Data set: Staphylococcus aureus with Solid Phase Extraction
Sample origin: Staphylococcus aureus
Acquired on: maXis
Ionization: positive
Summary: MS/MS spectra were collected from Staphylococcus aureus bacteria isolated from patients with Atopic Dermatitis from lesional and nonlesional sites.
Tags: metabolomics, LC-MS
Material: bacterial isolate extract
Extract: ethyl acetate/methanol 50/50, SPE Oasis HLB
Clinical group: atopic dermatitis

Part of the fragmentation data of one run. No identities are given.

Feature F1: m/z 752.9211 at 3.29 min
- ABUNDANT, above 50% of base peak: 653.3591 / 215.1405
- LESS ABUNDANT, 15-50%: 340.1585 / 226.1225 / 654.3623 / 638.3611 / 308.1979 / 655.3687 / 569.2780 / 545.3136 / 174.1285 / 243.1005 / 540.2844 / 281.2024 / 339.1344
- LOW ABUNDANCE, below 15%: 340.2148 / 181.1088 / 315.8958 / 317.1809 / 294.1832 / 584.2299 / 479.2776 / 266.1917 / 195.1056 / 229.1542 / 126.0873 / 218.0830 / 226.0853 / 230.1118 / 253.0958 / 323.1242 / 581.3732 / 434.2147 / 619.2703 / 501.2445 / 334.9453

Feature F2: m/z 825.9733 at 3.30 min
- ABUNDANT, above 50% of base peak: 825.9673
- LESS ABUNDANT, 15-50%: 581.9412
- LOW ABUNDANCE, below 15%: 245.8892 / 199.0711 / 469.9309 / 230.1141 / 263.8979 / 265.8930 / 337.2372 / 757.3926 / 254.9216 / 243.9036 / 498.9413 / 306.1328 / 296.1524 / 236.9702 / 271.8951 / 315.9100 / 407.1092 / 244.8823 / 362.8889 / 317.1531 / 357.8914 / 310.9044 / 525.9517 / 246.0937 / 813.3534 / 259.9381 / 388.9557 / 695.9603 / 428.1795 / 487.7266 / 342.0581 / 358.8860 / 451.8918 / 693.9480

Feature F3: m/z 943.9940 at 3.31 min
- ABUNDANT, above 50% of base peak: 943.9963
- LOW ABUNDANCE, below 15%: 259.9362 / 306.0721 / 546.0022 / 586.2493 / 897.3946 / 238.9580 / 701.3718 / 253.8965 / 669.1619 / 789.9663 / 239.0907 / 632.3362 / 212.1010 / 450.0824 / 202.0829 / 236.1331 / 292.1406 / 677.9570 / 215.1286 / 661.2317 / 894.7327 / 316.1833 / 489.9095 / 300.1593 / 725.3484 / 263.1385 / 548.9507 / 757.4045 / 225.1023 / 703.0812 / 888.4462 / 442.1760 / 867.4365 / 539.0313 / 653.3659

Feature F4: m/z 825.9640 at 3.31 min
- ABUNDANT, above 50% of base peak: 825.9609
- LESS ABUNDANT, 15-50%: 693.9453
- LOW ABUNDANCE, below 15%: 245.8899 / 561.9180 / 319.8949 / 248.1252 / 337.8953 / 581.9227 / 129.1070 / 212.1304 / 426.7049 / 471.9087 / 266.8744 / 239.8968 / 585.2330 / 470.9150 / 582.9470 / 678.7863 / 527.2606 / 236.9622 / 376.8882 / 609.3290 / 191.1196 / 267.9909 / 248.9229 / 299.9409 / 412.1526 / 563.3158 / 244.8801 / 264.8895 / 272.9450 / 319.9328 / 485.0809 / 639.1829 / 729.2866 / 447.9184

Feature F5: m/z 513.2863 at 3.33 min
- ABUNDANT, above 50% of base peak: 245.1125
- LESS ABUNDANT, 15-50%: 199.1444 / 246.1160 / 171.1481
- LOW ABUNDANCE, below 15%: 342.1797 / 472.2968 / 373.1704

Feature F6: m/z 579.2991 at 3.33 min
- ABUNDANT, above 50% of base peak: 229.1558
- LESS ABUNDANT, 15-50%: 230.1568 / 534.2280 / 185.0947 / 440.2527
- LOW ABUNDANCE, below 15%: 385.1967 / 238.1164 / 441.2509 / 230.1251 / 212.1005 / 306.1732 / 325.1852 / 263.1457 / 235.0984 / 167.0714 / 359.6707 / 444.7939 / 162.0857 / 375.2306 / 217.1425 / 576.3437 / 546.2159 / 401.1728 / 491.2320 / 147.0819 / 239.1126 / 298.1752 / 452.1841 / 343.1904 / 311.0450 / 535.9883 / 323.2083 / 256.1336 / 579.3019 / 272.1652 / 252.1122

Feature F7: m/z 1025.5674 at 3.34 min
- ABUNDANT, above 50% of base peak: 827.4243 / 1025.5631 / 583.3230
- LESS ABUNDANT, 15-50%: 245.1260 / 828.4360 / 217.1326 / 342.1791 / 455.2741 / 781.4570 / 472.2911 / 829.4194 / 427.2640
- LOW ABUNDANCE, below 15%: 355.1749 / 562.2882 / 195.1097 / 355.1299 / 456.2968 / 653.4065 / 455.1962 / 555.3298 / 373.1745 / 556.3330 / 271.1118 / 585.3252 / 225.1314 / 356.1438 / 359.2018 / 358.2155 / 209.0729 / 199.1424 / 441.2443 / 201.1437 / 212.1395 / 261.1568 / 247.9306 / 554.3391

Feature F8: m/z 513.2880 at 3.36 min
- ABUNDANT, above 50% of base peak: 245.1146
- LESS ABUNDANT, 15-50%: 199.1446 / 246.1162 / 171.1491
- LOW ABUNDANCE, below 15%: 455.2650 / 427.2706 / 359.2104 / 342.1796 / 472.2962 / 456.2604 / 171.1287 / 358.2120 / 297.1244 / 413.8548 / 245.0687 / 200.1507 / 235.1753 / 249.1008 / 209.1140 / 201.1220 / 474.3132

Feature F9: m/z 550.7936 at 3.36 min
- ABUNDANT, above 50% of base peak: 230.1130
- LOW ABUNDANCE, below 15%: 231.1153 / 263.1364 / 337.2188 / 235.1482 / 365.2171 / 213.0856 / 245.1322 / 217.1358 / 507.2555 / 360.1989 / 183.1478 / 252.1368

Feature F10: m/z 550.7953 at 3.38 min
- ABUNDANT, above 50% of base peak: 230.1135
- LOW ABUNDANCE, below 15%: 365.2216 / 231.1158 / 213.0835 / 252.1332 / 235.1450 / 168.1197 / 245.1207 / 337.2218 / 263.1404 / 116.0701 / 330.1395 / 264.1413 / 247.1411 / 360.1959 / 230.0475 / 214.0905 / 233.1348 / 136.0725 / 126.0555 / 285.1320 / 241.1635 / 472.1994

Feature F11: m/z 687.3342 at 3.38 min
- ABUNDANT, above 50% of base peak: 229.1525 / 440.2461
- LESS ABUNDANT, 15-50%: 217.0836 / 288.1242 / 195.0782 / 441.2568 / 454.1789 / 215.1342 / 230.1208 / 254.1245 / 534.2354 / 482.3315 / 631.2818 / 315.1466 / 350.1398 / 185.0936 / 535.2188 / 239.1139 / 217.0559 / 249.1242 / 502.0876 / 619.2589 / 167.0868 / 310.1425 / 391.2342 / 638.8415 / 247.0612 / 423.2348 / 167.0567 / 241.1295 / 469.2175 / 157.0933 / 325.1444 / 645.3569 / 685.3762 / 140.0820

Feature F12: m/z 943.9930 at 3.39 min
- ABUNDANT, above 50% of base peak: 944.0016
- LOW ABUNDANCE, below 15%: 290.0975 / 484.7098 / 661.7207 / 198.0946 / 352.1277 / 382.2753 / 215.1360 / 231.1053 / 812.3383 / 845.5502 / 279.1473 / 941.4896 / 576.0394 / 453.2054 / 827.2045 / 549.2516 / 677.9763 / 593.2580 / 902.4062 / 751.3731 / 626.3155 / 771.3665 / 901.9965

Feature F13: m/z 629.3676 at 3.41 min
- ABUNDANT, above 50% of base peak: 629.3629
- LESS ABUNDANT, 15-50%: 184.1485 / 284.1348 / 183.1438 / 244.1383 / 418.1624 / 239.1020 / 493.2834 / 553.2696 / 199.1238 / 627.3806 / 472.2331 / 217.1406 / 329.2178 / 366.9837 / 343.1405 / 378.2066 / 513.2169 / 218.1303 / 271.9551 / 285.1347 / 382.2014 / 481.2182 / 481.1707 / 232.1254 / 247.1673 / 302.1400 / 564.9993
- LOW ABUNDANCE, below 15%: 341.0203 / 211.1425 / 245.1409 / 373.2205 / 584.3215 / 291.9033 / 614.2849 / 627.4559

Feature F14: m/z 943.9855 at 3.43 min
- ABUNDANT, above 50% of base peak: 943.9966
- LOW ABUNDANCE, below 15%: 574.2617 / 213.0807 / 199.1749 / 413.2058 / 314.1538 / 681.9514 / 455.2612 / 773.2909 / 332.1224 / 688.2935 / 457.9930 / 672.0151 / 296.9320 / 371.1939 / 199.9702 / 437.2307 / 244.1285 / 428.1639 / 527.2971 / 888.4241 / 942.4150 / 733.2549 / 790.4059 / 351.1824 / 579.6804 / 593.2030 / 865.4984 / 439.1714 / 789.9925 / 391.2323 / 534.3056 / 603.0718 / 902.9774 / 491.2848 / 583.8714

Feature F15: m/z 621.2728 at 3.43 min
- ABUNDANT, above 50% of base peak: 621.2759
- LOW ABUNDANCE, below 15%: 539.9991 / 186.9622 / 311.9478 / 227.9103 / 413.9743 / 333.9456 / 486.6724 / 287.9599 / 398.9058 / 186.9820 / 558.0386 / 273.9580 / 360.1964 / 261.1432 / 280.9307 / 336.9374 / 431.9889 / 393.9584 / 423.1422 / 541.0316 / 106.0330 / 243.9294 / 313.9036 / 248.9149 / 334.1472 / 373.9727 / 478.8238 / 292.0093 / 423.2294 / 181.9556 / 228.8991 / 246.9263 / 270.9143 / 269.9368 / 331.9502

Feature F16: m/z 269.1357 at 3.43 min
- ABUNDANT, above 50% of base peak: 209.1169 / 209.0161 / 179.1098 / 250.2666
- LESS ABUNDANT, 15-50%: 191.0604 / 249.1690
- LOW ABUNDANCE, below 15%: 255.8279

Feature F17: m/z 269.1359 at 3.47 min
- ABUNDANT, above 50% of base peak: 269.1347
- LESS ABUNDANT, 15-50%: 100.0768
- LOW ABUNDANCE, below 15%: 197.1198 / 238.1896

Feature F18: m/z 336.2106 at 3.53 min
- ABUNDANT, above 50% of base peak: 132.1006 / 120.0791 / 199.1439 / 171.1486
- LESS ABUNDANT, 15-50%: 217.1347 / 195.1124 / 133.1086 / 279.1694 / 86.0937 / 314.1884 / 98.0610 / 167.1183 / 296.1971 / 171.1131
- LOW ABUNDANCE, below 15%: 121.0837 / 200.1544 / 294.1856 / 182.1161 / 234.1651 / 304.1194 / 263.1386 / 315.1862 / 245.1250 / 171.0977 / 87.0997 / 132.0539 / 126.0576 / 134.1060 / 212.1326 / 199.1111 / 281.1769 / 183.1113

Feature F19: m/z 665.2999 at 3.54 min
- ABUNDANT, above 50% of base peak: 665.2960
- LESS ABUNDANT, 15-50%: 220.8540 / 523.2373 / 458.2038 / 662.2655 / 116.0683 / 387.1866 / 235.1505 / 260.1279 / 420.2308 / 245.1241 / 234.1681
- LOW ABUNDANCE, below 15%: 619.1561 / 530.2146 / 315.1165 / 315.1548 / 473.2780 / 663.3278 / 417.1769 / 360.1606 / 399.2527 / 333.0298 / 379.2344 / 225.1488 / 225.2182 / 225.1758

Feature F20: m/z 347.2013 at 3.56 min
- ABUNDANT, above 50% of base peak: 199.1455 / 171.1496
- LESS ABUNDANT, 15-50%: 336.1789 / 264.0995 / 200.1432 / 165.1361 / 327.1578 / 221.1125 / 217.1400 / 188.0697 / 296.1269 / 221.1301 / 275.0373
- LOW ABUNDANCE, below 15%: 299.9890 / 223.1216 / 313.1110 / 257.0685 / 285.1276

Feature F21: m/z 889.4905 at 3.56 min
- ABUNDANT, above 50% of base peak: 383.2284 / 889.4825 / 229.1550
- LESS ABUNDANT, 15-50%: 384.2340 / 217.1319 / 627.3654 / 263.1411 / 286.1732 / 627.3441 / 399.2063 / 245.1330
- LOW ABUNDANCE, below 15%: 791.2699 / 361.2062 / 621.2933 / 278.8384 / 362.1959 / 338.2193 / 530.2985 / 674.8384 / 547.2203 / 235.1471 / 381.1894 / 261.1396 / 372.2155 / 514.2155 / 629.2741 / 370.1479 / 431.9404 / 489.2593 / 628.3373 / 475.2881 / 263.0906 / 795.3412 / 471.2596 / 712.2259 / 229.0982

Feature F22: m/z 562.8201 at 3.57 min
- ABUNDANT, above 50% of base peak: 344.1849 / 199.1467
- LESS ABUNDANT, 15-50%: 342.1820 / 227.1017 / 245.1229 / 229.1163 / 171.1465 / 326.1796 / 102.0519 / 199.1062 / 118.0815 / 472.2901 / 230.1118 / 345.1847 / 427.2687 / 355.1607 / 217.1325 / 200.1460 / 247.1317 / 344.1482 / 455.2709 / 200.1088 / 453.2103 / 261.1571
- LOW ABUNDANCE, below 15%: 253.1570 / 405.2140 / 306.1512 / 534.1792 / 233.1450 / 262.1503 / 263.1352 / 167.1257 / 504.2802 / 184.1132 / 473.2975 / 292.1677

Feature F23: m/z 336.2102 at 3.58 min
- ABUNDANT, above 50% of base peak: 120.0787 / 132.1036 / 314.1812
- LESS ABUNDANT, 15-50%: 86.0930 / 279.1762 / 199.1432 / 171.1441 / 268.1960 / 195.1104 / 294.1782 / 296.1927 / 121.0863 / 197.1344 / 313.2038 / 136.0787 / 334.1562 / 245.1372 / 130.0567 / 316.1512
- LOW ABUNDANCE, below 15%: 331.2140 / 334.1943 / 309.2800

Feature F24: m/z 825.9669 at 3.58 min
- ABUNDANT, above 50% of base peak: 825.9656
- LOW ABUNDANCE, below 15%: 581.9414 / 407.1012 / 229.9113 / 439.8983 / 221.1549 / 335.9043 / 358.1360 / 538.2231 / 263.9041 / 316.9701 / 449.8914 / 693.9761 / 266.8850 / 317.8905 / 265.8954 / 433.9586 / 709.3587 / 583.9150 / 655.9830 / 693.8846 / 694.9280 / 395.9232 / 710.3168 / 823.4370 / 439.0505 / 245.8491 / 275.1063 / 693.9161 / 244.1277 / 426.8833 / 437.1646 / 678.0038 / 554.9550 / 357.9040 / 466.1399

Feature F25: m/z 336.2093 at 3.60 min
- ABUNDANT, above 50% of base peak: 120.0783 / 132.0971 / 279.1811
- LESS ABUNDANT, 15-50%: 121.0863 / 126.0556 / 263.0743 / 235.0175 / 167.1063 / 314.1869 / 294.1797 / 171.1402 / 315.1661 / 86.0844 / 197.1271 / 199.1434 / 324.9432 / 195.0704 / 120.0276 / 245.1330
- LOW ABUNDANCE, below 15%: 105.0679 / 312.9632 / 277.1364

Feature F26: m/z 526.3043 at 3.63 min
- ABUNDANT, above 50% of base peak: 526.3058
- LESS ABUNDANT, 15-50%: 227.1570 / 198.0526 / 396.2161
- LOW ABUNDANCE, below 15%: 263.1050 / 312.1747 / 233.1689 / 259.8242 / 395.0872 / 523.2490 / 228.1581 / 116.0626 / 508.3132 / 264.1033 / 363.0068 / 425.2102 / 229.1211 / 478.8122 / 245.1352 / 448.1837 / 313.1704 / 255.1481 / 524.2598 / 466.8007 / 481.2671 / 411.1804 / 268.0943 / 286.1343 / 297.1507 / 461.1304 / 298.1668 / 395.2249 / 409.2007 / 481.2290 / 306.9612 / 449.2312

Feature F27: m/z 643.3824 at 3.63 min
- ABUNDANT, above 50% of base peak: 643.3821 / 342.2450
- LESS ABUNDANT, 15-50%: 183.1519 / 211.1371 / 189.1335 / 628.2832 / 173.0833 / 356.0772 / 245.1875 / 184.1447 / 310.2131 / 245.1344 / 342.1473 / 504.1982 / 599.2695 / 182.0393 / 523.1409 / 256.1429 / 440.2287
- LOW ABUNDANCE, below 15%: 344.1733 / 512.2676 / 377.0914 / 485.7393 / 368.9408 / 411.1450 / 343.0873 / 507.1527 / 624.2944 / 266.1352 / 343.2293 / 455.2468

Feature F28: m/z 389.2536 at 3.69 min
- ABUNDANT, above 50% of base peak: 389.2543
- LESS ABUNDANT, 15-50%: 191.0384 / 283.0658 / 110.0697 / 302.1567
- LOW ABUNDANCE, below 15%: 222.1083

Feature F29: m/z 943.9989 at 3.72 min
- ABUNDANT, above 50% of base peak: 943.9914
- LOW ABUNDANCE, below 15%: 238.9433 / 344.1781 / 535.2933 / 375.8660 / 368.1490 / 591.2602 / 244.1286 / 802.2450 / 448.2503 / 363.1841 / 809.8774 / 770.0093 / 650.0587 / 656.1841 / 699.3395 / 683.2437 / 728.1541 / 715.3804 / 931.7471 / 250.8994

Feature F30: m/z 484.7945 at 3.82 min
- ABUNDANT, above 50% of base peak: 132.1003 / 298.1703 / 397.2432
- LESS ABUNDANT, 15-50%: 478.3049 / 473.2845 / 86.0941 / 120.0800 / 169.1323 / 197.1283 / 468.3173 / 171.1143 / 484.7974 / 379.2354 / 280.1683 / 245.1398 / 398.2497
- LOW ABUNDANCE, below 15%: 296.2062 / 279.1718 / 199.1434 / 370.2700 / 395.2590 / 103.0504 / 280.1127 / 217.1273 / 199.0991 / 474.3019 / 478.2530 / 474.2750 / 479.2973 / 124.1001 / 296.1727 / 297.1911 / 395.2234 / 77.8825 / 475.2798 / 171.1543

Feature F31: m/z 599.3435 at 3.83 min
- ABUNDANT, above 50% of base peak: 473.2718
- LESS ABUNDANT, 15-50%: 474.2807 / 245.1267 / 331.1591 / 376.2233 / 475.2812 / 395.2581 / 474.2340 / 308.1960 / 513.3320 / 473.2279 / 279.1825 / 86.0927 / 572.3412 / 197.1141 / 197.1409 / 246.1231
- LOW ABUNDANCE, below 15%: 230.1255 / 397.2433 / 314.1918 / 159.0149 / 231.1106 / 271.1073 / 195.0896 / 496.3013 / 573.3597 / 341.1746 / 508.7706 / 573.3224 / 369.2428 / 285.1577 / 456.2549 / 565.9709 / 572.3874 / 314.1361 / 509.2714

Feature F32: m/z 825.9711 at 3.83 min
- ABUNDANT, above 50% of base peak: 825.9722
- LESS ABUNDANT, 15-50%: 337.9002
- LOW ABUNDANCE, below 15%: 581.9333 / 559.9305 / 342.1868 / 449.8968 / 172.0454 / 359.9062 / 450.2211 / 247.8914 / 542.6990 / 504.8793 / 245.8806 / 353.9264 / 684.9426 / 321.8810 / 458.2636 / 585.2068 / 360.1924 / 177.1037 / 263.8975 / 369.2508 / 446.2227 / 339.9015 / 584.3529 / 263.1460 / 218.9644 / 235.1465 / 294.9380 / 583.9233 / 345.1252 / 274.9061 / 431.9381 / 451.9081 / 657.9656 / 236.9441

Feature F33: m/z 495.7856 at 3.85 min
- ABUNDANT, above 50% of base peak: 169.1351 / 495.7885 / 199.1089 / 298.1740 / 490.2873 / 171.1164 / 436.2523
- LESS ABUNDANT, 15-50%: 398.1989 / 446.2662 / 132.1010 / 280.1666 / 360.1568 / 382.1804 / 447.2785 / 336.1802 / 292.2102 / 299.1811 / 418.2364 / 416.2408 / 339.1298 / 377.2127 / 417.2586 / 433.2354 / 171.0874 / 347.2218 / 389.2540 / 391.2146 / 442.2147 / 290.1758 / 397.2432 / 168.1165 / 197.1263 / 418.0267 / 446.2280 / 314.2087 / 491.1987

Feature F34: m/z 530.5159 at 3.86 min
- ABUNDANT, above 50% of base peak: 255.1061 / 283.1013 / 227.1186
- LESS ABUNDANT, 15-50%: 229.1552 / 494.2331 / 380.1649 / 256.1224 / 485.3439 / 190.0857 / 228.1132 / 528.2849
- LOW ABUNDANCE, below 15%: 126.9530 / 466.2670 / 250.9081 / 458.3130 / 380.1961 / 381.1913 / 511.2409 / 512.2474 / 256.0926

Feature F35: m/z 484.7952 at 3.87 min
- ABUNDANT, above 50% of base peak: 132.1010 / 473.2763
- LESS ABUNDANT, 15-50%: 298.1761 / 279.1717 / 86.0952 / 397.2397
- LOW ABUNDANCE, below 15%: 171.1120 / 342.1881 / 169.1339 / 345.7136 / 474.2745 / 199.1081 / 280.1695 / 376.2178 / 331.7249 / 245.1314 / 279.1424 / 346.2146 / 181.1004 / 370.2802 / 395.2632 / 296.1890 / 379.2270 / 197.1273 / 478.3006 / 270.1792 / 419.2504 / 468.3534 / 120.0854 / 173.1110 / 308.1688 / 479.3024 / 344.1978 / 419.7418 / 133.0782 / 395.2066

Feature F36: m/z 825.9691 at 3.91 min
- ABUNDANT, above 50% of base peak: 825.9670
- LESS ABUNDANT, 15-50%: 245.9001 / 581.9363
- LOW ABUNDANCE, below 15%: 357.9089 / 289.0438 / 300.9213 / 673.9585 / 789.9687 / 695.9418 / 265.8984 / 213.1219 / 202.1124 / 471.9378 / 418.9087 / 245.1105 / 280.0082 / 427.2512 / 448.1892 / 602.2670 / 405.2278 / 450.2142 / 250.9103 / 457.9807 / 413.1496 / 639.9572 / 655.9935 / 239.1059 / 475.2223 / 581.9719 / 561.9302 / 203.1092 / 641.2617 / 474.2245 / 693.9509 / 395.2534 / 536.0043

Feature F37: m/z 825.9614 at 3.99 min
- ABUNDANT, above 50% of base peak: 825.9677
- LESS ABUNDANT, 15-50%: 693.9434
- LOW ABUNDANCE, below 15%: 264.8791 / 229.9299 / 596.0101 / 653.3559 / 823.9030 / 245.8871 / 357.9060 / 694.9778 / 360.1942 / 583.9487 / 583.3218 / 195.1075 / 209.0873 / 243.1417 / 263.8956 / 695.9470 / 407.1936 / 482.7948 / 360.8941 / 823.3391 / 789.8736 / 581.9287 / 384.1815 / 622.0236 / 823.0158 / 559.9597 / 508.0457 / 823.0867 / 270.9391 / 302.9240 / 530.2926 / 789.9412 / 296.9144 / 340.1597

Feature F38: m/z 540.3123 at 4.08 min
- ABUNDANT, above 50% of base peak: 169.1321 / 508.2800 / 296.1966 / 409.2038
- LESS ABUNDANT, 15-50%: 473.2775 / 395.2694 / 292.1228 / 197.1282 / 310.1335 / 480.2836 / 376.2176 / 132.0994 / 492.3183 / 509.2735 / 474.2782 / 217.1318 / 342.1842 / 381.2245 / 167.1177 / 279.1674
- LOW ABUNDANCE, below 15%: 121.0823 / 295.6958 / 312.1814 / 120.0775 / 312.9525 / 365.2068 / 427.2730 / 158.0365 / 210.9161 / 395.8909 / 263.1444 / 213.0840 / 285.8820 / 453.9452 / 126.0529 / 170.9729

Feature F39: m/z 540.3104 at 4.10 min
- ABUNDANT, above 50% of base peak: 473.2779 / 169.1330 / 508.2729 / 132.1005 / 409.2083
- LESS ABUNDANT, 15-50%: 342.1847 / 296.1986 / 197.1292 / 395.2686 / 381.2186 / 480.2823 / 376.2202 / 195.1110 / 217.1341 / 245.1241 / 279.1732 / 292.1300 / 509.2734 / 310.1348 / 474.2823 / 381.1883
- LOW ABUNDANCE, below 15%: 314.1773 / 382.2084 / 198.1334 / 170.1376 / 451.4998 / 120.0785 / 337.1935 / 508.2326 / 473.1858 / 369.7113 / 395.2336 / 343.1829 / 492.3213 / 377.2221 / 167.0848

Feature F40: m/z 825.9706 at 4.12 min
- ABUNDANT, above 50% of base peak: 825.9691
- LESS ABUNDANT, 15-50%: 245.8906 / 263.8962
- LOW ABUNDANCE, below 15%: 581.9360 / 205.1100 / 167.0976 / 279.1742 / 470.9371 / 265.9074 / 449.9228 / 697.8553 / 257.1959 / 319.9425 / 677.9774 / 693.3149 / 564.2960 / 548.2753 / 315.8948 / 465.9753 / 197.0769 / 364.1200 / 521.2978 / 518.2669 / 337.1755 / 254.9326 / 307.2252 / 318.1257 / 498.9909 / 271.9509 / 470.8942 / 559.3032 / 335.9059 / 603.3550 / 823.0701 / 261.1591 / 292.1348
